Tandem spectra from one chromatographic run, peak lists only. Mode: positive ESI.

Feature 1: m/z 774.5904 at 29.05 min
strong (>30%): 101.0555 130.0387 295.2354 309.1747 370.3381 383.3105 395.3939 401.1877 423.3030 447.2955 467.3773 468.3550 497.0885 562.3301 574.4047 597.2347 757.5591 758.5807

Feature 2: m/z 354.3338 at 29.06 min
strong (>30%): 95.0824 105.0701 107.0827 111.1129 259.1127 269.1809 291.2961 301.2784 309.3153 319.3030 335.2793 337.3047 352.1942
medium (5-30%): 129.0924 151.1424 299.1533 308.2797 324.2646

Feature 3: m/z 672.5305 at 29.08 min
strong (>30%): 473.2949 672.5247
medium (5-30%): 103.0416 309.1878 330.2113 353.2092 357.1555 358.1403 359.1386 377.1859 379.3371 381.2177 397.2209 455.2761 474.3018 475.2929 655.4836 656.5043

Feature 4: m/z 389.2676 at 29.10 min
strong (>30%): 92.0526 95.0484 111.1067 127.0767 129.0583 149.0199 370.2856 371.2252 375.2836 389.2724
medium (5-30%): 91.0553 107.0438 133.0762 297.2282 335.3276 341.2643 347.2231 387.3859

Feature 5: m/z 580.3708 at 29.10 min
strong (>30%): 281.2411 422.2258 426.2216
medium (5-30%): 109.0972 119.0816 121.1029 283.2576 342.1602 380.2237 423.2355 424.2157 425.2140 427.2359 440.2263 562.3710 563.4091 577.4959 578.5114

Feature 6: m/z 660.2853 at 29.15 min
strong (>30%): 660.2880
medium (5-30%): 309.2770 380.3307 459.2805 584.2390 640.3111 641.3336 658.5048
weak (<5%): 310.2778 330.2002 335.1679 337.0042 340.0293 381.3380 583.2475 640.4758 657.4298 657.6264

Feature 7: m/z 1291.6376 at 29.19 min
strong (>30%): 637.3053 638.3086 654.3326
medium (5-30%): 581.2399 639.3103 655.3364 659.2847 660.2893
weak (<5%): 582.2449 583.2499 656.3369 661.2872 700.3120 974.9487 975.4726 1273.6003 1274.6047 1291.6356

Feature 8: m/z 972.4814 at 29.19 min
strong (>30%): 581.2407 637.3060 638.3108
medium (5-30%): 393.0892 525.1739 526.1791 582.2471 639.3128 654.3374 655.3351 656.3505 659.2878 660.2912 661.2977 700.2950
weak (<5%): 337.0205 394.0891 583.2480

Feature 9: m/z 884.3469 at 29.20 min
strong (>30%): 130.0425 132.0564 239.1400 307.2794 327.3195 395.0901 466.3419 476.2255 486.3894 488.3239 512.2022 518.8184 575.4962 659.2600 665.2680 722.4642 796.5697 870.6190

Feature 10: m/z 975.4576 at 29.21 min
strong (>30%): 581.2341 637.3085 659.2963 660.2886
medium (5-30%): 101.0691 133.0841 307.2795 341.2682 375.2752 499.3013 582.2391 638.3076 639.3157 654.3391 655.3447 661.2924 762.4091 855.3956

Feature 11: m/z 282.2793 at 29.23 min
strong (>30%): 95.0808 98.0032 98.0617 100.0777 102.0871 107.0818 109.0263 109.0947 111.0881 112.1162 121.0983 126.0990 135.1176 139.1142 216.0989 265.3093
medium (5-30%): 135.0425 266.2503

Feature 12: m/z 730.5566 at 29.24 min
strong (>30%): 730.5553
medium (5-30%): 96.0420 274.2431 317.2776 355.2679 357.1292 367.2315 376.3234 379.2938 423.3234 464.3558 517.2793 713.5328 714.5394 728.5449
weak (<5%): 117.0917 341.2223 405.3223

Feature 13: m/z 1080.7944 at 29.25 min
strong (>30%): 1080.7939
medium (5-30%): 115.0714 117.0880 299.2235 373.1850 431.2357 485.3019 581.2375 659.2664 737.2471 1078.6108
weak (<5%): 291.2054 355.1693 447.3246 559.2814 839.4075 1063.7799 1064.7653

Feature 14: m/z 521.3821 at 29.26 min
strong (>30%): 270.0764 288.0833
medium (5-30%): 133.0848 176.0926 271.0765 285.2882 289.0903 300.0952 312.1231 329.3001 330.1303 331.1291 344.0795 353.2187 374.1163 404.1302 446.1880 519.3671

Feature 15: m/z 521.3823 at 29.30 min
strong (>30%): 270.0753 288.0830
medium (5-30%): 121.0936 133.0832 271.0714 285.2829 289.0852 300.0818 308.2912 312.1171 329.2996 330.1318 344.0746 374.1138 386.1221 404.1307 503.3057 519.3598

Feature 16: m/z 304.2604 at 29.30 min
strong (>30%): 107.0720 136.0779
medium (5-30%): 93.0728 95.0828 109.0938 122.0996 139.1416 151.0284 248.0818 289.2722

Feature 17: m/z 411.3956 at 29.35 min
strong (>30%): 109.0997 119.0827 409.3120 411.3965
medium (5-30%): 93.0689 95.0847 107.0866 117.0668 121.0942 123.1167 130.1742 252.0557 273.0286 274.0267 288.2863 329.3180 330.3322 341.3128

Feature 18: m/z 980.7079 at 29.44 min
strong (>30%): 357.1471 980.7082
medium (5-30%): 117.0704 133.0870 179.1768 255.2447 283.2593 307.2651 311.2896 347.0562 352.3231 359.2328 390.0784 523.1560 562.2670 584.3163 633.5728 964.6805

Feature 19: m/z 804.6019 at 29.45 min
strong (>30%): 591.3528 592.3513 804.6121
medium (5-30%): 101.0608 107.0821 279.9365 289.2407 291.2455 307.2862 336.1703 365.2352 407.3160 414.1842 418.1535 435.7663 443.3268 548.3479 787.5593

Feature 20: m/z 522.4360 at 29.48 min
strong (>30%): 130.1578 145.1209 270.0756 288.0852 520.1818
medium (5-30%): 95.0834 101.0553 119.0847 131.1627 312.1144 330.1331 344.0751 357.1487 404.1371 483.3332 520.3564 520.7376
weak (<5%): 296.3232

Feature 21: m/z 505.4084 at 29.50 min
strong (>30%): 100.0768 101.0714 107.0860 117.0955 119.0852 258.1659 267.1771 299.2332 313.1302 315.2773 374.1075 423.2896 428.2463 461.2859 464.1160 469.3572 486.3669 503.4087

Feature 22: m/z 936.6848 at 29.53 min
strong (>30%): 99.0349 285.2735 293.2377 299.8489 312.1767 377.1166 400.2659 407.1671 423.3118 487.2824 501.1858 509.2505 549.3569 550.4712 757.5766 920.6728 921.6816 922.0937

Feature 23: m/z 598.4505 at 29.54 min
strong (>30%): 385.2061
medium (5-30%): 103.0379 104.0464 133.0873 299.2581 309.1982 339.2144 343.2885 357.2007 367.1949 386.2026 387.2128 415.2661 539.4005 581.4114 582.4637 583.4230 596.5990

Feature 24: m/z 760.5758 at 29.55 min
strong (>30%): 547.3315 760.5742
medium (5-30%): 548.3375
weak (<5%): 133.0816 283.2625 313.2125 327.2001 367.2667 370.2584 397.2387 457.3296 548.4860 549.3399 688.5178 743.5302 744.5441 745.5536 758.5927

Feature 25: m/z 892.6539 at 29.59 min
strong (>30%): 327.1086 357.1321 505.3372 673.2754 877.6440
medium (5-30%): 308.2707 345.0553 399.2321 475.4212 483.3672 503.2690 506.5754 507.4579 565.5375 720.6254 773.3599 861.6135 879.6708

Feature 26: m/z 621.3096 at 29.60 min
strong (>30%): 621.3101
medium (5-30%): 433.1516 619.4198
weak (<5%): 95.0835 109.1041 309.2701 313.2906 314.7240 323.2911 340.2958 379.2725 407.3071 427.0462 434.1541 484.3954 531.4683 565.2538 604.4183

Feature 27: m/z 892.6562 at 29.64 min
strong (>30%): 270.0297 346.9884 379.2676 504.4273 505.3354 665.5074 876.6060 877.6695
medium (5-30%): 169.0714 309.1839 363.2681 377.2666 423.2772 579.4863 631.4116 749.4205 803.1719 878.6262

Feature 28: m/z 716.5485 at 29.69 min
strong (>30%): 503.3061 716.5500
medium (5-30%): 504.3052 699.5212
weak (<5%): 109.0967 133.0851 251.0522 283.2570 311.2864 327.2903 329.3126 391.2047 415.2427 440.3229 459.3135 505.3150 700.5270 714.4495

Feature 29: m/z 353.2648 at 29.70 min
strong (>30%): 353.2643
medium (5-30%): 95.0799 105.0665 121.1111 135.1223 289.2870 299.2706 301.3046 313.2993 337.3188 351.3228
weak (<5%): 106.0688 129.0747 257.2346 315.3604 317.3506 320.3111 334.1964

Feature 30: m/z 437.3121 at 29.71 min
strong (>30%): 437.3144
medium (5-30%): 181.0803 251.0486 269.2496 419.3280 435.3027
weak (<5%): 154.0672 169.0629 319.2844 357.1436 357.3043 358.1491 365.3167 374.3169 383.3239 387.3603 421.3661 435.0889

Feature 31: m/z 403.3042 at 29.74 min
strong (>30%): 105.0788 171.1388 277.2165 295.2174 296.2322 361.1786
medium (5-30%): 101.0506 106.0703 107.0468 110.0621 129.0726 251.0341 299.2667 319.2669 331.2412 366.2978 367.3457 401.3659

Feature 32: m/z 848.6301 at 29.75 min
strong (>30%): 832.6108 848.6299
medium (5-30%): 133.0860 285.2932 307.2698 353.2154 354.2188 373.1902 459.3182 460.2877 460.4459 815.9133 831.6096 833.6110 834.5864
weak (<5%): 309.1765 486.2782 543.3158

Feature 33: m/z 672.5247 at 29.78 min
strong (>30%): 251.0479 459.2807 672.5250
medium (5-30%): 252.0466 283.2614 284.2894 371.2303 391.2020 415.2575 460.2832
weak (<5%): 133.0880 282.2764 309.1807 353.2182 358.1584 392.2018 461.2806 655.4913

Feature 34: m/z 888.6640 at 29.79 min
strong (>30%): 305.1874 308.2625 311.2802 317.2119 343.1968 395.3594 431.2531 466.3548 501.3707 502.4065 503.3467 537.3211 564.1000 605.7509 754.5132 850.3006 873.6084 875.6314

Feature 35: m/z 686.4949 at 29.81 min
strong (>30%): 357.1448
medium (5-30%): 103.0361 265.1669 279.1577 298.2105 328.1989 335.1645 358.1450 359.1478 398.1727 413.1944 473.2601 481.3482 669.4709 670.4830 684.5023
weak (<5%): 316.1202 501.3350

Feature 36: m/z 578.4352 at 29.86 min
strong (>30%): 115.0701 117.0860 291.2145 296.1046 351.2666 360.1385 403.1732 407.3105 431.2244 465.3422 478.1462 563.3683 576.4139
medium (5-30%): 97.0601 283.1721 350.3080 375.1550 575.4430

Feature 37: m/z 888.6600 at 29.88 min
strong (>30%): 99.0742 109.0999 111.0644 116.0813 159.0711 256.1118 314.1683 324.0673 332.2650 404.2071 457.2535 478.1145 501.3138 512.3148 532.5239 604.8806 872.6229 874.5735

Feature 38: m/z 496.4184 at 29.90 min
strong (>30%): 494.5649
medium (5-30%): 283.1741
weak (<5%): 130.0381 133.0857 270.3128 271.3170 284.1800 298.3448 423.3313 494.1901 494.3446 496.4135

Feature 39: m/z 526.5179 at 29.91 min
strong (>30%): 526.5192
medium (5-30%): 283.2618
weak (<5%): 95.0423 117.0676 119.0902 123.1234 221.8028 251.0488 270.2745 284.2641 311.2892 327.1978 357.2005 425.2598 507.3337 509.7367 523.5878 524.4651

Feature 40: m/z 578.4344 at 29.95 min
strong (>30%): 117.0924 291.2132 296.1375 349.2646 396.2274 407.3096 465.3434 478.1362 487.2787
medium (5-30%): 118.0894 350.2564 360.1327 367.2719 403.1745 425.3136 479.1437 576.3949 576.5743

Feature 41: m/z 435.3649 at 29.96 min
strong (>30%): 251.0498 278.2174
medium (5-30%): 91.0512 102.0592 107.0800 113.0616 120.0896 128.1156 129.0664 252.0537 296.2553 345.9707 357.2151 373.3091 374.2995 417.2577 419.3350 421.3288

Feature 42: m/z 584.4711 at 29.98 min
strong (>30%): 371.2281
medium (5-30%): 283.1737 327.2007 372.2302 584.4693
weak (<5%): 133.0835 284.1724 298.3495 328.2060 354.3606 373.2314 567.4460 582.5900

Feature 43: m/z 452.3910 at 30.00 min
strong (>30%): 301.2755 413.1798 435.3652
medium (5-30%): 97.0945 105.0647 117.0935 133.0872 273.0324 297.0874 336.2292 359.3163 409.2913 436.3737
weak (<5%): 239.1459 264.1351 274.0982 360.3394 388.3303

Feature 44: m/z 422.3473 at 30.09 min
strong (>30%): 103.0378 319.2867 403.3216 405.2990
medium (5-30%): 107.0645 121.0936 149.0326 177.1137 209.0141 251.0562 285.2768 293.2302 297.1743 320.2823 365.2110 404.3177 404.4240 420.2999

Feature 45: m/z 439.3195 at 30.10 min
strong (>30%): 353.2554 437.3099 439.3202
medium (5-30%): 107.0790 109.0991 133.0872 292.0489 297.1775 321.2593 324.0914 381.1281 390.2328 396.2974 403.3170 405.3257 421.3339 422.3324 423.3344

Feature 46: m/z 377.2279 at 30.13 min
strong (>30%): 96.0780 156.1441 340.3041
medium (5-30%): 103.0316 107.0914 115.0538 173.1490 279.2008 303.2026 322.2342 325.2751 339.2994 341.2665 342.2728 343.3046 347.0601 351.2209 375.1771

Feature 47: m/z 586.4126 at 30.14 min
strong (>30%): 283.2631
medium (5-30%): 133.0819 284.2681 371.2246 372.2182
weak (<5%): 95.0813 101.0527 155.0978 307.2225 327.1959 327.2725 369.1474 369.3823 415.2656 503.3055 551.4111 583.5866 584.4832

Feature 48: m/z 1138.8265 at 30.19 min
strong (>30%): 1138.8396
medium (5-30%): 117.0864
weak (<5%): 175.1376 300.1232 327.1878 337.3170 357.1436 387.1932 439.3630 449.3913 465.3275 521.2744 563.6738 578.2870 596.2927 903.8520 1013.5154 1136.5917

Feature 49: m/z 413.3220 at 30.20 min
strong (>30%): 413.3232
weak (<5%): 100.1057 105.0688 107.0509 113.0943 210.0511 265.2471 271.1461 273.0235 274.0353 290.1447 310.2970 361.3084 377.3687 379.3081 390.2391 395.2931 397.3297

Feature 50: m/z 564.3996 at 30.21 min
strong (>30%): 283.2630
medium (5-30%): 284.2673 298.3493 312.3281 564.4071
weak (<5%): 95.0918 109.0989 133.0808 282.2726 285.2601 291.2271 296.3263 313.3210 327.2775 357.1327 441.2727 561.5121 562.5648

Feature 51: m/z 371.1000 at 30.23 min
strong (>30%): 106.0860 311.3051 369.2958 369.4009
medium (5-30%): 99.0431 107.0941 123.1188 266.9948 267.9807 285.0108 299.0595 310.3204 312.2900 324.3203 327.0533 354.3372 355.0670 368.4177

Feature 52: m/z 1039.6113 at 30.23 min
strong (>30%): 582.2960 583.2902 1039.6074
medium (5-30%): 300.1315 318.1456 336.1510 366.3370 389.2175 399.1998 417.2139 418.2088 435.2178 458.3295 465.2180 536.2896 546.2706 564.2778 584.2980

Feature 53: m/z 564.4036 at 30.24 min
strong (>30%): 283.2635
medium (5-30%): 284.2653 296.3271 298.3462
weak (<5%): 101.0550 130.1608 282.2635 307.2747 309.2636 312.3214 327.2934 357.1426 385.2972 547.4067 548.3199 562.1588 562.4147 562.5915

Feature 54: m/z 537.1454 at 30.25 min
strong (>30%): 314.1771 327.1949 355.0724 356.0722 357.0738 371.0990
medium (5-30%): 105.0731 267.2702 270.3047 282.2835 283.2747 298.3469 299.0664 328.1963 372.1153 495.2968 521.4105 535.4091

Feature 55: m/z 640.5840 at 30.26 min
strong (>30%): 283.2603 640.5821
medium (5-30%): 130.0343 284.2739 295.2591 309.2829 311.2844 443.2872 625.5010 638.4114
weak (<5%): 109.1078 111.1100 255.2340 310.2906 327.1961 367.2636 463.3988 622.4519

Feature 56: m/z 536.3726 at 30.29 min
strong (>30%): 95.0829 107.0840 120.0438 138.0544 314.1730
medium (5-30%): 94.0625 121.1016 135.1139 150.0571 296.1666 298.3389 324.2347 330.1581 332.1836 340.2195 355.0732 534.3705 536.3773

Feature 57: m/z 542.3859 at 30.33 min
strong (>30%): 283.2631
medium (5-30%): 101.0598 284.2656 327.1974 328.2002 426.1143 539.5991 540.4426 540.5649 542.3799
weak (<5%): 102.0599 133.0902 292.0610 349.2575 352.1383 355.2137 357.1458 371.2180

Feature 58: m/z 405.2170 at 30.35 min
strong (>30%): 251.0477 315.2797
medium (5-30%): 95.0806 105.0644 111.0068 259.1466 263.2257 272.1957 281.2350 299.2521 308.7661 371.2795 373.2908 387.3082 389.3263 391.3312 403.3226 403.4111

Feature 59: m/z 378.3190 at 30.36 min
strong (>30%): 87.0388 107.0910 206.1156 276.2574 319.2857 320.2754 321.2140 361.2990 363.3065
medium (5-30%): 105.0356 109.0920 130.0555 275.2295 288.1932 320.0803 359.3613 376.1782 376.3098

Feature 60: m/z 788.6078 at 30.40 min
strong (>30%): 788.6113
medium (5-30%): 95.0843 117.0880 133.1157 292.1927 307.2614 461.3878 462.3630 771.6123 772.5626
weak (<5%): 109.0723 111.0443 258.1246 283.1697 309.2319 409.3371 505.8836 517.3826

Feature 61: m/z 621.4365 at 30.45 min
strong (>30%): 309.2780
medium (5-30%): 95.0813 109.1031 272.1538 283.2588 285.2935 307.2486 310.2742 339.2393 353.3501 397.3177 455.3410 470.3490 505.3333 506.3078 546.6202 605.4410 619.4236

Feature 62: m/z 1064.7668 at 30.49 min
strong (>30%): 101.0578 582.2953 1064.7703
medium (5-30%): 102.0595 300.1360 318.1517 417.2238 564.2861 583.2980
weak (<5%): 307.2695 354.1741 389.2150 392.3488 399.1863 418.2132 465.2309 519.2578 546.2974

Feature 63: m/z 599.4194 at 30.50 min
strong (>30%): 309.2801
medium (5-30%): 109.0996 117.1002 301.2705 310.2858 311.1937 311.2948 335.2763 581.4472 583.4315 585.4203
weak (<5%): 95.0836 133.0773 135.1092 314.8015 399.3012 521.3594 597.5283

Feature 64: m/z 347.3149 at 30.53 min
strong (>30%): 97.0940 106.0599 107.0676 109.0600 112.0774 115.0360 120.0782 130.0621 274.2503 331.2790 345.2584
medium (5-30%): 105.0475 121.0187 133.1224 134.0993 304.2511 310.2325 315.1890

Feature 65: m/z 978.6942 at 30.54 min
strong (>30%): 283.2623 284.2671
medium (5-30%): 113.0554 117.0923 133.0882 285.2740 321.2212 373.2382 411.3589 445.1204 591.4343 620.6594 763.6860 962.6578 978.6998
weak (<5%): 331.2445 553.3599 963.6644

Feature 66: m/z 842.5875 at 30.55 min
strong (>30%): 283.2597 284.2649 423.3077 581.3913 842.5854
medium (5-30%): 113.1283 161.1115 292.1063 296.2103 307.2285 373.2724 383.3698 397.4044 422.3178 438.3642 457.3435 557.1993 827.5883

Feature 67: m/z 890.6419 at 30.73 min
strong (>30%): 97.1011 130.0302 133.0877 270.0229 283.2646 285.2929 330.2233 369.3009 397.2635 407.2674 416.3798 443.2416 464.4314 488.2883 603.3409
medium (5-30%): 307.2400 387.2239 409.3374

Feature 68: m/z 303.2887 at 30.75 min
strong (>30%): 107.0720 134.0949 284.2800 288.2328 300.6920
medium (5-30%): 115.9019

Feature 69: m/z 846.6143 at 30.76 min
strong (>30%): 283.2617 284.2644
medium (5-30%): 285.2750 473.1010 829.5948 830.5990 831.5952 846.6075
weak (<5%): 89.0605 116.0526 292.7150 369.2951 370.2884 402.7921 471.1124 472.1010 503.3248 520.4493

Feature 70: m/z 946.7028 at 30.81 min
strong (>30%): 362.1866 418.2523 474.3130 475.3136
medium (5-30%): 115.0732 306.1246 363.1972 364.2019 419.2482 476.3066 617.4872
weak (<5%): 331.2693 362.7589 443.2866 473.3391 477.3552 871.3137 930.6749

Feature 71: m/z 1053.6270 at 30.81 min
strong (>30%): 596.3044 597.3054 1053.6348
medium (5-30%): 318.1462 336.1519 354.1819 382.1624 403.2363 431.2260 447.2056 449.2404 458.3293 550.2917 568.3152 578.2922 579.3054 583.3956 598.3128

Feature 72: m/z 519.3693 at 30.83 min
strong (>30%): 418.2481 474.3105 475.3138
medium (5-30%): 270.0790 270.3130 288.0805 306.1296 362.1847 363.1867 419.2533 476.3183
weak (<5%): 250.0679 251.0679 296.3390 330.1361 404.1332 420.2596 517.3642

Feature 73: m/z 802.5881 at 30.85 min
strong (>30%): 283.2623 284.2676 802.5890
medium (5-30%): 785.5640 786.5643
weak (<5%): 97.0575 109.1061 133.0828 278.6989 285.2663 309.1895 327.2845 353.2144 357.1512 362.1801 415.3437 441.2830 787.5618

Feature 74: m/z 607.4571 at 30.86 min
strong (>30%): 307.2627 607.4625
medium (5-30%): 117.0887 291.2207 308.2661 311.2899 349.2684 350.2457 407.2992 440.3372 465.3390 482.3731 589.4293 590.4416 591.4141
weak (<5%): 309.2652 523.3896 604.6144

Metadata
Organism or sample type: Bacteria (unidentified marine isolate)
Acquired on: micrOTOF-Q II
Extract: ethyl acetate
Medium: A1 liquid medium
Method: C18 reverse phase, ESI positive, micrOTOF-Q II
Material: bacterial culture extract
Insecticidal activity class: C
Title: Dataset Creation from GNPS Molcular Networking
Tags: Marine, Bacteria
